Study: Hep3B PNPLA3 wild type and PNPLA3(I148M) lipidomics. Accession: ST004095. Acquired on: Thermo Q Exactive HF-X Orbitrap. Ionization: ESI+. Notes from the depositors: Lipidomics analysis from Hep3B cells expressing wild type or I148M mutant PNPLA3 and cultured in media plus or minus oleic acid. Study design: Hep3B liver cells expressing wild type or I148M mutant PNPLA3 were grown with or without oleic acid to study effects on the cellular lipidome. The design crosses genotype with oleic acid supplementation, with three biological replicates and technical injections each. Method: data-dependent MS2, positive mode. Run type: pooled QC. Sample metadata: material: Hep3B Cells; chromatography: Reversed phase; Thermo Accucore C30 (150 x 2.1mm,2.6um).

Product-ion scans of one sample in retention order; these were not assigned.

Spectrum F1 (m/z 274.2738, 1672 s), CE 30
| peak_mz | norm. int. |
| --- | --- |
| 274.273 | 100 |
| 109.957 | 5 |
| 86.042 | 5 |
| 51.965 | 4 |

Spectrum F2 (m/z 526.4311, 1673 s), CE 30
| peak_mz | norm. int. |
| --- | --- |
| 518.319 | 39 |
| 426.691 | 42 |
| 338.835 | 45 |
| 302.795 | 57 |
| 194.836 | 35 |
| 133.086 | 100 |
| 96.898 | 41 |
| 89.060 | 72 |
| 77.996 | 39 |

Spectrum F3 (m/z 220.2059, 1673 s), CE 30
| peak_mz | norm. int. |
| --- | --- |
| 220.206 | 100 |
| 159.970 | 8 |
| 159.962 | 10 |
| 149.197 | 9 |
| 115.986 | 9 |

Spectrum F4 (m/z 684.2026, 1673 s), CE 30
| peak_mz | norm. int. |
| --- | --- |
| 615.972 | 63 |
| 530.423 | 57 |
| 314.922 | 51 |
| 302.795 | 100 |
| 180.002 | 52 |
| 159.967 | 55 |
| 61.978 | 62 |

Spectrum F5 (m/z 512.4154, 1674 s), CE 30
| peak_mz | norm. int. |
| --- | --- |
| 302.793 | 100 |
| 263.213 | 69 |
| 172.806 | 64 |
| 133.086 | 75 |
| 124.947 | 61 |
| 104.986 | 69 |
| 89.060 | 91 |
| 74.027 | 75 |

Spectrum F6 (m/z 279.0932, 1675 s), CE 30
| peak_mz | norm. int. |
| --- | --- |
| 279.093 | 100 |
| 276.475 | 11 |
| 260.066 | 11 |
| 174.504 | 11 |
| 117.674 | 10 |
| 102.667 | 11 |
| 72.819 | 11 |
| 71.824 | 10 |
| 62.105 | 15 |
| 52.751 | 11 |

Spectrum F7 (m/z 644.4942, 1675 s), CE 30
| peak_mz | norm. int. |
| --- | --- |
| 407.870 | 73 |
| 375.118 | 73 |
| 313.892 | 84 |
| 302.799 | 94 |
| 299.235 | 78 |
| 180.901 | 75 |
| 133.086 | 100 |
| 105.863 | 79 |
| 75.063 | 80 |
| 71.095 | 78 |

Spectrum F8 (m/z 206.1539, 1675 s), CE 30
| peak_mz | norm. int. |
| --- | --- |
| 206.154 | 100 |
| 188.107 | 6 |
| 101.050 | 4 |
| 92.887 | 4 |
| 52.988 | 5 |

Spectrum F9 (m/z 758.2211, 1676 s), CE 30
| peak_mz | norm. int. |
| --- | --- |
| 717.412 | 80 |
| 698.008 | 81 |
| 637.494 | 85 |
| 615.790 | 94 |
| 386.296 | 83 |
| 302.799 | 79 |
| 299.061 | 86 |
| 282.698 | 80 |
| 203.938 | 94 |
| 182.101 | 100 |

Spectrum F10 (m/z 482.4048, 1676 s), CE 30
| peak_mz | norm. int. |
| --- | --- |
| 465.161 | 35 |
| 302.800 | 91 |
| 302.779 | 51 |
| 211.068 | 36 |
| 211.047 | 100 |
| 211.029 | 48 |
| 133.086 | 37 |
| 101.014 | 31 |
| 99.930 | 31 |
| 89.060 | 47 |

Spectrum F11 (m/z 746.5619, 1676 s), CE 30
| peak_mz | norm. int. |
| --- | --- |
| 654.998 | 77 |
| 607.928 | 82 |
| 282.738 | 80 |
| 229.987 | 81 |
| 92.891 | 78 |
| 90.091 | 67 |
| 89.060 | 100 |
| 78.057 | 68 |
| 62.915 | 71 |
| 56.027 | 67 |

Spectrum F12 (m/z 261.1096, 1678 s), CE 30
| peak_mz | norm. int. |
| --- | --- |
| 261.110 | 100 |
| 258.958 | 26 |
| 257.230 | 27 |
| 214.847 | 26 |
| 214.836 | 60 |
| 214.825 | 37 |
| 176.944 | 24 |
| 142.057 | 29 |
| 101.952 | 27 |

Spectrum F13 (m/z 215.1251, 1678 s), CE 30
| peak_mz | norm. int. |
| --- | --- |
| 215.125 | 100 |
| 213.175 | 25 |
| 213.162 | 36 |
| 103.884 | 10 |
| 61.893 | 11 |
| 58.945 | 11 |

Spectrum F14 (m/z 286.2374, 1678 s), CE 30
| peak_mz | norm. int. |
| --- | --- |
| 283.112 | 52 |
| 214.866 | 99 |
| 214.854 | 100 |
| 119.116 | 42 |

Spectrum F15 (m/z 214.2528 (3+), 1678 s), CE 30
| peak_mz | norm. int. |
| --- | --- |
| 573.995 | 13 |
| 278.994 | 15 |
| 239.443 | 15 |
| 214.252 | 100 |
| 191.024 | 78 |
| 123.558 | 16 |
| 91.558 | 13 |
| 63.452 | 14 |
| 58.026 | 14 |
| 53.461 | 13 |

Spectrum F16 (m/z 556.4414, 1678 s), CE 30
| peak_mz | norm. int. |
| --- | --- |
| 302.791 | 100 |
| 291.254 | 47 |
| 226.201 | 47 |
| 133.049 | 47 |
| 89.060 | 80 |
| 50.991 | 52 |

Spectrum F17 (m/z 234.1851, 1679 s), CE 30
| peak_mz | norm. int. |
| --- | --- |
| 234.185 | 100 |
| 188.091 | 11 |
| 149.002 | 8 |
| 93.880 | 8 |

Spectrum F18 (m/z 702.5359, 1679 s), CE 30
| peak_mz | norm. int. |
| --- | --- |
| 636.493 | 52 |
| 597.672 | 51 |
| 445.353 | 54 |
| 436.272 | 58 |
| 302.793 | 73 |
| 270.006 | 50 |
| 242.228 | 62 |
| 133.086 | 100 |
| 94.943 | 50 |
| 89.060 | 58 |

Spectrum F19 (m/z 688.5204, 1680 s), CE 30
| peak_mz | norm. int. |
| --- | --- |
| 562.921 | 52 |
| 519.558 | 56 |
| 462.259 | 63 |
| 302.792 | 71 |
| 298.891 | 59 |
| 200.080 | 63 |
| 137.178 | 51 |
| 89.060 | 100 |
| 76.031 | 57 |

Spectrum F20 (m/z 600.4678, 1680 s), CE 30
| peak_mz | norm. int. |
| --- | --- |
| 430.094 | 36 |
| 340.901 | 40 |
| 329.690 | 33 |
| 302.793 | 100 |
| 230.783 | 39 |
| 178.968 | 31 |
| 158.140 | 31 |
| 132.937 | 31 |
| 89.060 | 45 |
| 53.900 | 31 |

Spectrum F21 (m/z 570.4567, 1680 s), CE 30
| peak_mz | norm. int. |
| --- | --- |
| 438.489 | 32 |
| 399.952 | 41 |
| 296.896 | 35 |
| 288.040 | 36 |
| 185.954 | 33 |
| 133.086 | 100 |
| 113.995 | 31 |
| 89.060 | 77 |

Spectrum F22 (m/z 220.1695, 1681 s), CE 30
| peak_mz | norm. int. |
| --- | --- |
| 220.169 | 100 |
| 214.050 | 19 |
| 214.039 | 30 |
| 125.873 | 9 |

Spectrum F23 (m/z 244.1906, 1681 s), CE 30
| peak_mz | norm. int. |
| --- | --- |
| 235.493 | 77 |
| 214.635 | 100 |
| 214.623 | 97 |
| 209.154 | 65 |
| 199.472 | 60 |
| 111.547 | 62 |
| 104.775 | 64 |
| 74.097 | 65 |
| 65.573 | 73 |
| 56.511 | 60 |

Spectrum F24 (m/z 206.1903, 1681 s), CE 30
| peak_mz | norm. int. |
| --- | --- |
| 206.190 | 100 |
| 204.220 | 9 |
| 159.971 | 10 |
| 147.143 | 10 |
| 123.997 | 10 |
| 61.978 | 12 |

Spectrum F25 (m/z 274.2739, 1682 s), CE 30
| peak_mz | norm. int. |
| --- | --- |
| 274.273 | 100 |
| 190.105 | 5 |
| 180.848 | 5 |
| 159.976 | 5 |

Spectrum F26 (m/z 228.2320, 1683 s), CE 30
| peak_mz | norm. int. |
| --- | --- |
| 228.232 | 100 |
| 190.180 | 13 |
| 176.221 | 15 |
| 163.965 | 16 |
| 154.160 | 14 |
| 149.060 | 37 |
| 145.897 | 15 |
| 115.856 | 17 |
| 83.956 | 14 |
| 51.914 | 14 |

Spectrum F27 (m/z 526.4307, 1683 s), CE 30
| peak_mz | norm. int. |
| --- | --- |
| 472.773 | 32 |
| 457.071 | 29 |
| 302.802 | 40 |
| 302.785 | 43 |
| 210.830 | 66 |
| 210.811 | 100 |
| 176.905 | 34 |
| 136.834 | 29 |
| 133.086 | 39 |
| 89.060 | 52 |

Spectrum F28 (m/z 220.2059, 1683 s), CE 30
| peak_mz | norm. int. |
| --- | --- |
| 220.206 | 100 |
| 55.936 | 8 |

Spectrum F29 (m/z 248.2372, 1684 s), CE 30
| peak_mz | norm. int. |
| --- | --- |
| 248.237 | 100 |
| 213.934 | 13 |
| 197.008 | 17 |
| 150.829 | 15 |
| 106.133 | 17 |
| 80.029 | 14 |

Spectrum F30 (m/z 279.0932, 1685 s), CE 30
| peak_mz | norm. int. |
| --- | --- |
| 279.093 | 100 |
| 218.057 | 9 |
| 210.914 | 8 |
| 210.893 | 87 |
| 200.083 | 12 |
| 149.023 | 9 |
| 120.030 | 10 |
| 62.067 | 13 |
| 60.998 | 8 |

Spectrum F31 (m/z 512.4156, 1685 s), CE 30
| peak_mz | norm. int. |
| --- | --- |
| 478.505 | 48 |
| 307.359 | 56 |
| 302.790 | 100 |
| 136.132 | 46 |
| 133.086 | 48 |
| 89.060 | 43 |
| 88.960 | 53 |
| 52.918 | 47 |

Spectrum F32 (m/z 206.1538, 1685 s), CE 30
| peak_mz | norm. int. |
| --- | --- |
| 206.154 | 100 |
| 100.991 | 5 |

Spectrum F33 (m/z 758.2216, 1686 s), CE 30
| peak_mz | norm. int. |
| --- | --- |
| 372.692 | 44 |
| 359.027 | 63 |
| 302.784 | 100 |
| 217.085 | 50 |
| 192.089 | 46 |
| 158.173 | 39 |
| 140.149 | 38 |

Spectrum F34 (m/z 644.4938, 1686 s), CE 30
| peak_mz | norm. int. |
| --- | --- |
| 438.700 | 42 |
| 397.310 | 41 |
| 339.203 | 38 |
| 309.918 | 35 |
| 265.158 | 39 |
| 214.934 | 65 |
| 214.922 | 100 |
| 198.039 | 37 |
| 89.060 | 70 |
| 65.091 | 34 |

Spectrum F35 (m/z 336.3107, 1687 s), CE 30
| peak_mz | norm. int. |
| --- | --- |
| 308.818 | 69 |
| 272.872 | 72 |
| 272.054 | 68 |
| 269.942 | 73 |
| 176.956 | 73 |
| 174.815 | 70 |
| 92.045 | 76 |
| 89.060 | 100 |

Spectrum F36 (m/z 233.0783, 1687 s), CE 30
| peak_mz | norm. int. |
| --- | --- |
| 233.078 | 100 |
| 168.969 | 32 |
| 91.089 | 38 |
| 60.002 | 37 |
| 54.072 | 38 |

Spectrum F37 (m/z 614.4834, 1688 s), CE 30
| peak_mz | norm. int. |
| --- | --- |
| 524.749 | 29 |
| 423.942 | 34 |
| 397.920 | 27 |
| 386.255 | 30 |
| 302.790 | 100 |
| 164.990 | 26 |
| 106.117 | 25 |
| 89.060 | 65 |
| 83.960 | 26 |
| 74.968 | 28 |

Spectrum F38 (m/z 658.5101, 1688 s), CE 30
| peak_mz | norm. int. |
| --- | --- |
| 655.339 | 25 |
| 642.696 | 29 |
| 418.179 | 22 |
| 302.790 | 100 |
| 287.347 | 25 |
| 137.823 | 22 |
| 101.018 | 21 |
| 89.060 | 58 |
| 87.976 | 22 |
| 66.045 | 21 |

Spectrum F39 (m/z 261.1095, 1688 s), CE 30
| peak_mz | norm. int. |
| --- | --- |
| 261.109 | 100 |
| 258.145 | 25 |
| 214.843 | 73 |
| 214.831 | 44 |
| 183.075 | 25 |
| 160.016 | 26 |

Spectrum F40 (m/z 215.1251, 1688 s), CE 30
| peak_mz | norm. int. |
| --- | --- |
| 215.125 | 100 |
| 184.909 | 11 |
| 140.144 | 12 |
| 97.893 | 10 |
| 90.057 | 10 |
| 88.008 | 10 |

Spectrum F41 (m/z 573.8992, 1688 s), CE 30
| peak_mz | norm. int. |
| --- | --- |
| 485.906 | 35 |
| 309.703 | 32 |
| 302.794 | 42 |
| 287.201 | 35 |
| 253.319 | 34 |
| 215.063 | 100 |
| 114.946 | 30 |
| 75.968 | 33 |

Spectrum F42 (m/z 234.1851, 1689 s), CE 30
| peak_mz | norm. int. |
| --- | --- |
| 234.185 | 100 |
| 217.107 | 14 |
| 214.003 | 17 |
| 213.993 | 28 |
| 200.174 | 11 |
| 178.940 | 8 |
| 147.827 | 9 |
| 111.031 | 12 |
| 79.087 | 10 |
| 57.023 | 8 |

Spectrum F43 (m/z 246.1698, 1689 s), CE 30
| peak_mz | norm. int. |
| --- | --- |
| 230.166 | 84 |
| 139.109 | 83 |
| 128.020 | 100 |
| 118.033 | 99 |
| 55.976 | 90 |

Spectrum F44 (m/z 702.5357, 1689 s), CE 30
| peak_mz | norm. int. |
| --- | --- |
| 671.149 | 61 |
| 302.784 | 100 |
| 265.954 | 78 |
| 150.053 | 57 |
| 134.924 | 58 |
| 133.086 | 58 |
| 89.060 | 83 |
| 53.992 | 60 |

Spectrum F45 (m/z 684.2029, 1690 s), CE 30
| peak_mz | norm. int. |
| --- | --- |
| 639.215 | 20 |
| 586.933 | 23 |
| 585.202 | 21 |
| 555.121 | 23 |
| 443.793 | 20 |
| 310.149 | 23 |
| 297.316 | 21 |
| 270.037 | 20 |
| 213.876 | 100 |
| 61.989 | 26 |

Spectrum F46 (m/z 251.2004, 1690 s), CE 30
| peak_mz | norm. int. |
| --- | --- |
| 162.861 | 45 |
| 142.186 | 37 |
| 98.891 | 49 |
| 59.050 | 100 |

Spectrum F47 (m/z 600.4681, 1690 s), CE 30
| peak_mz | norm. int. |
| --- | --- |
| 501.425 | 76 |
| 448.050 | 96 |
| 356.916 | 100 |
| 302.783 | 96 |
| 302.204 | 85 |
| 159.806 | 79 |
| 133.086 | 99 |
| 132.952 | 79 |
| 89.060 | 88 |
| 52.031 | 88 |

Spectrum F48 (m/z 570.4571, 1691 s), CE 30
| peak_mz | norm. int. |
| --- | --- |
| 529.151 | 28 |
| 418.905 | 29 |
| 351.349 | 29 |
| 302.794 | 100 |
| 233.078 | 27 |
| 232.154 | 26 |
| 229.886 | 26 |
| 133.086 | 73 |
| 89.060 | 65 |

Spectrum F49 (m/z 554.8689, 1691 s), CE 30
| peak_mz | norm. int. |
| --- | --- |
| 418.939 | 100 |
| 276.717 | 80 |
| 160.023 | 98 |
| 137.179 | 83 |
| 112.077 | 74 |

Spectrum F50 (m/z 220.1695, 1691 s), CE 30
| peak_mz | norm. int. |
| --- | --- |
| 220.169 | 100 |
| 103.126 | 8 |
| 102.976 | 8 |
| 77.993 | 8 |
| 65.957 | 8 |

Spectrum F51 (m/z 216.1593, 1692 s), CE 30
| peak_mz | norm. int. |
| --- | --- |
| 202.013 | 37 |
| 199.096 | 51 |
| 193.022 | 84 |
| 181.122 | 100 |
| 61.976 | 40 |
| 60.021 | 34 |

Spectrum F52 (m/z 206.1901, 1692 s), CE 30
| peak_mz | norm. int. |
| --- | --- |
| 206.190 | 100 |
| 198.976 | 10 |
| 193.852 | 10 |
| 166.942 | 10 |

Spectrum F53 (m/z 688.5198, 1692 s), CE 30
| peak_mz | norm. int. |
| --- | --- |
| 656.304 | 63 |
| 494.152 | 68 |
| 302.793 | 100 |
| 219.205 | 57 |
| 158.830 | 55 |

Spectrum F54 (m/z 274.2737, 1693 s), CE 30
| peak_mz | norm. int. |
| --- | --- |
| 274.273 | 100 |
| 237.147 | 5 |
| 233.078 | 6 |
| 213.886 | 16 |
| 213.874 | 15 |
| 168.107 | 5 |
| 84.983 | 5 |
| 61.908 | 5 |
| 60.087 | 6 |
| 59.018 | 5 |

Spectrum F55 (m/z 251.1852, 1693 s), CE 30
| peak_mz | norm. int. |
| --- | --- |
| 214.826 | 43 |
| 181.917 | 32 |
| 156.043 | 32 |
| 114.949 | 32 |
| 73.921 | 33 |
| 61.977 | 31 |
| 59.050 | 100 |
| 50.040 | 28 |

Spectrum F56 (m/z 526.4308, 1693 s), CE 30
| peak_mz | norm. int. |
| --- | --- |
| 460.678 | 42 |
| 410.831 | 38 |
| 302.792 | 43 |
| 210.820 | 76 |
| 172.171 | 38 |
| 150.018 | 39 |
| 133.086 | 77 |
| 115.065 | 38 |
| 89.060 | 100 |
| 69.023 | 39 |

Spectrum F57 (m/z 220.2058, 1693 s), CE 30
| peak_mz | norm. int. |
| --- | --- |
| 220.206 | 100 |
| 216.158 | 9 |
| 210.814 | 8 |
| 180.189 | 9 |
| 134.049 | 8 |
| 94.125 | 9 |
| 75.063 | 8 |

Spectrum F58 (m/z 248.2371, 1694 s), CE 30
| peak_mz | norm. int. |
| --- | --- |
| 248.237 | 100 |
| 111.990 | 12 |
| 82.012 | 10 |
| 60.969 | 14 |
| 56.964 | 12 |

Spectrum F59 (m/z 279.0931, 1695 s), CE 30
| peak_mz | norm. int. |
| --- | --- |
| 279.093 | 100 |
| 211.075 | 9 |
| 142.132 | 9 |
| 121.913 | 9 |
| 99.092 | 8 |

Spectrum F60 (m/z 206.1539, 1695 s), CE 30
| peak_mz | norm. int. |
| --- | --- |
| 206.154 | 100 |
| 204.160 | 5 |
| 195.996 | 4 |
| 188.942 | 4 |
| 188.107 | 5 |
| 99.051 | 5 |
